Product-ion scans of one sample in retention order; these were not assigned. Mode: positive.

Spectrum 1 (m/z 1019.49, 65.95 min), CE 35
Major, >33%: 311.02, 857.33, 1001.32. Moderate, 8-33%: 461.30, 529.47, 623.58, 691.41, 709.24, 727.19, 839.42, 871.32, 889.45, 1008.13. Minor, <8%: 361.19, 473.00, 520.19, 535.02, 632.65, 763.65, 769.35, 821.27, 1001.99.

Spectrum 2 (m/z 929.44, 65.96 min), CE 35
Major, >33%: 767.30. Moderate, 8-33%: 677.41, 749.39. Minor, <8%: 643.34, 645.42, 731.37, 791.36, 809.23, 839.38, 857.34, 875.46, 893.52, 911.32.

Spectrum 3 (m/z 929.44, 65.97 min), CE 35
Major, >33%: 768.38. Moderate, 8-33%: 678.47, 767.33. Minor, <8%: 535.22, 645.53, 646.54, 660.38, 677.38, 731.45, 732.56, 749.71, 750.43, 792.40, 804.49, 810.35, 839.93, 846.44, 858.35, 876.19, 894.44, 912.35.

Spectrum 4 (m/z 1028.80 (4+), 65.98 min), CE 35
Major, >33%: 370.00, 445.91, 564.81, 860.80, 867.02, 885.45, 985.29, 1011.52, 1075.64, 1196.76, 1225.84, 1246.39. Moderate, 8-33%: 361.17, 398.26, 847.08, 849.38, 982.36, 1010.27, 1262.36, 1391.03.

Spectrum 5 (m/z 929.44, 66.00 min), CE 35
Major, >33%: 767.36. Moderate, 8-33%: 677.37, 749.30. Minor, <8%: 643.40, 645.36, 731.46, 791.48, 809.25, 839.49, 875.50, 893.30, 911.28.

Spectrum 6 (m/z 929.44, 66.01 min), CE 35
Major, >33%: 768.37. Moderate, 8-33%: 678.44, 767.42. Minor, <8%: 644.62, 645.73, 646.44, 677.54, 732.49, 749.36, 750.40, 792.36, 810.47, 846.48, 858.31, 876.54, 894.41, 912.35.

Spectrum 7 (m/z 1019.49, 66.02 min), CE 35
Major, >33%: 311.11, 857.18. Moderate, 8-33%: 691.38, 709.32, 727.12, 839.37, 889.43, 943.53, 1001.38. Minor, <8%: 461.47, 472.97, 511.45, 623.55, 710.01, 753.30, 781.57, 821.37, 853.30, 857.96, 871.25, 983.69, 989.02.

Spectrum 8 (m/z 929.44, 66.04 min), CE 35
Major, >33%: 767.72, 768.38. Moderate, 8-33%: 678.37, 750.29. Minor, <8%: 443.22, 645.58, 646.45, 660.51, 677.36, 732.16, 749.06, 758.30, 780.59, 792.33, 810.43, 846.37, 858.35, 876.39, 894.27, 912.27.

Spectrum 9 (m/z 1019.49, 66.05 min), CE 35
Major, >33%: 311.12, 839.38, 857.33, 889.36, 1001.34. Moderate, 8-33%: 310.47, 461.43, 473.01, 529.35, 691.51, 709.28, 727.18, 871.13, 943.52, 965.40, 983.43. Minor, <8%: 389.07, 665.55, 696.38, 821.37, 856.45, 908.87.

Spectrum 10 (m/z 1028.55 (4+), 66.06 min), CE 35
Major, >33%: 848.23, 912.25, 994.88, 997.61, 1011.70, 1016.67, 1140.08, 1168.03, 1300.04, 1330.18. Moderate, 8-33%: 680.67, 870.94, 983.03, 1013.00, 1047.79, 1197.14, 1370.54, 1457.65.

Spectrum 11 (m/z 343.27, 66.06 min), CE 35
Major, >33%: 325.19. Minor, <8%: 185.06, 213.06, 269.20, 297.36, 301.43, 307.20, 314.40, 315.38.

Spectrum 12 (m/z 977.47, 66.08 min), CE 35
Major, >33%: 667.34, 815.35. Moderate, 8-33%: 685.33, 797.40, 829.19, 847.22. Minor, <8%: 469.58, 487.41, 563.57, 649.46, 725.37, 733.34, 739.59, 743.13, 779.37, 901.45, 905.40, 959.28.

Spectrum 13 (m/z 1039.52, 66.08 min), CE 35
Major, >33%: 1003.28, 1021.23. Minor, <8%: 309.27, 311.42, 506.34, 589.31, 628.94, 711.13, 747.04, 831.18, 841.30, 855.20, 857.18, 877.12, 891.52, 907.27, 935.43, 973.47, 974.94, 985.78, 1012.54, 1014.76.

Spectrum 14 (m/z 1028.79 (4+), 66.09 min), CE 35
Major, >33%: 627.29, 683.86, 883.41, 928.93, 982.62, 985.38, 1013.30, 1048.25, 1132.51, 1169.11, 1282.24. Moderate, 8-33%: 493.23, 712.66, 729.16, 762.57, 774.90, 927.87, 969.64, 997.21, 999.64, 1011.08, 1169.78.

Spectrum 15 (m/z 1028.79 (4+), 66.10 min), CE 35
Major, >33%: 711.65, 748.10, 880.19, 950.48, 1265.92, 1323.75, 1362.64. Moderate, 8-33%: 733.57, 852.70, 982.22.

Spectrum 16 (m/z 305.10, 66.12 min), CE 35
Major, >33%: 202.99. Minor, <8%: 287.08.

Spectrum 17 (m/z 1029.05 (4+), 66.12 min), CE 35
Major, >33%: 559.65, 626.50, 774.54, 810.06, 866.47, 966.05, 983.27, 999.26, 1073.86, 1079.07, 1138.70, 1168.93, 1198.05, 1231.85, 1375.17. Moderate, 8-33%: 562.93, 662.56, 722.16, 840.69, 985.47, 1074.94, 1283.15.

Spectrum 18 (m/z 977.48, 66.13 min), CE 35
Major, >33%: 667.33, 815.25. Moderate, 8-33%: 685.27, 797.28, 829.44. Minor, <8%: 487.39, 491.23, 563.34, 565.13, 649.42, 733.37, 738.98, 739.61, 847.28, 901.37, 923.24, 958.97, 959.62.

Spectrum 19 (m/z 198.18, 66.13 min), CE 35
Major, >33%: 68.96, 81.02, 82.93, 93.01, 95.00, 96.97, 100.00, 107.00, 110.89, 121.06. Moderate, 8-33%: 66.94, 70.94, 71.96, 78.93, 86.05, 113.93, 124.02, 124.96, 128.10, 156.10, 163.13, 180.18.

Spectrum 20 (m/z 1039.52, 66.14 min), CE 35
Major, >33%: 1021.29. Moderate, 8-33%: 1003.35. Minor, <8%: 361.55, 489.55, 531.09, 579.42, 701.71, 752.60, 830.15, 859.65, 875.03, 875.65, 924.85, 954.26, 960.60, 985.63, 1009.72, 1021.93.

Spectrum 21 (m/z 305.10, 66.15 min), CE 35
Major, >33%: 202.99. Minor, <8%: 287.10.

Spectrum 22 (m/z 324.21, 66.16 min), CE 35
Major, >33%: 268.14. Minor, <8%: 212.05.

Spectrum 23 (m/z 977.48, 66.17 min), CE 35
Major, >33%: 667.38, 815.25. Moderate, 8-33%: 685.23, 797.37, 829.22, 847.27, 959.28. Minor, <8%: 487.47, 565.39, 581.32, 599.33, 649.43, 727.44, 733.54, 739.32, 779.47, 857.47, 901.36, 923.26.

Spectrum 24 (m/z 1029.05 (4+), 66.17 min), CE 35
Major, >33%: 360.09, 889.69, 992.45, 1004.08, 1261.29. Moderate, 8-33%: 633.24, 661.87, 892.48, 896.44, 925.33, 942.53, 1167.52, 1235.66, 1787.01.

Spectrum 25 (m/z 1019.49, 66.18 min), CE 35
Major, >33%: 311.15, 858.26, 1002.27. Moderate, 8-33%: 312.04, 530.35, 692.24, 728.24, 839.56, 840.50, 857.30, 889.95. Minor, <8%: 307.40, 709.14, 710.30, 746.60, 772.41, 781.99, 872.60, 922.24, 944.35, 958.23, 984.17.

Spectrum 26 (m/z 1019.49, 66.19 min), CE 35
Major, >33%: 311.12, 858.07. Moderate, 8-33%: 312.20, 462.40, 710.27, 728.12, 822.43, 840.20, 890.27, 1002.49. Minor, <8%: 379.59, 461.34, 530.39, 692.40, 726.95, 772.45, 872.31, 882.24, 943.93, 944.91, 984.35, 1001.86.

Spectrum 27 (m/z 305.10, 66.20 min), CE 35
Major, >33%: 202.98. Minor, <8%: 287.17.

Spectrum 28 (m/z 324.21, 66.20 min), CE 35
Major, >33%: 268.19. Minor, <8%: 212.08.

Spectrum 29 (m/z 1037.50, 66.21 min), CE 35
Major, >33%: 1021.39. Moderate, 8-33%: 1003.23, 1020.78. Minor, <8%: 311.15, 473.36, 549.27, 743.41, 754.21, 859.46, 863.29, 898.97, 977.11, 985.36, 994.30, 1003.93, 1010.89.

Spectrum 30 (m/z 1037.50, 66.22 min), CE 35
Major, >33%: 1001.32, 1019.30. Moderate, 8-33%: 839.37, 855.47, 875.33, 905.30, 993.25. Minor, <8%: 353.35, 360.97, 755.05.

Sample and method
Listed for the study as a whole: Petroselinum crispum, blank sample
Mass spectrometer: LTQ-FT (Thermo Fisher Scientific)
This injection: tissue: shoot; organism: Petroselinum crispum; treatment: greenhouse grown, 15N labeled; cultivar: Paramount
Data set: LC-MS analysis of parsley
